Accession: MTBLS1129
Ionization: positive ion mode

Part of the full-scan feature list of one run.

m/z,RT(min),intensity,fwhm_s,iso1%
257.975,1.35,3.3e3,3,-
230.886,1.35,3.1e3,11,-
256.954,1.35,3.0e3,3,-
249.918,1.35,2.9e3,3,-
202.997,1.35,2.4e3,26,-
299.050,1.35,2.1e3,4,-
229.142,1.36,3.1e3,4,-
333.042,1.36,2.3e3,81,-
219.153,1.36,2.3e3,3,-
256.958,1.37,2.6e3,2,-
291.928,1.37,2.4e3,6,-
236.999,1.38,5.7e3,2,-
220.169,1.38,5.3e3,3,-
124.086,1.38,2.3e3,21,-
238.068,1.38,2.1e3,2,-
195.960,1.38,4.2e3,25,-
126.989,1.39,5.9e3,3,-
302.932,1.39,2.9e3,4,-
255.010,1.40,4.7e3,3,-
189.008,1.41,2.4e3,3,-
219.156,1.41,2.8e3,3,-
124.085,1.41,2.0e3,2,-
278.027,1.42,2.0e3,3,-
339.067,1.42,3.4e3,10,-
241.983,1.43,5.6e3,4,-
104.013,1.43,2.5e3,6,-
131.929,1.44,3.1e3,110,-
229.142,1.44,2.6e3,2,-
238.068,1.44,2.1e3,3,-
273.955,1.44,5.5e3,2,-
264.900,1.44,2.4e3,15,-
229.139,1.45,2.9e3,4,-
189.004,1.45,2.2e3,3,-
278.024,1.45,2.2e3,6,-
219.896,1.45,2.2e3,3,-
266.878,1.46,3.5e3,7,-
104.009,1.46,2.2e3,15,-
189.963,1.47,2.1e3,20,-
273.951,1.47,5.4e3,2,-
264.897,1.48,2.2e3,4,-
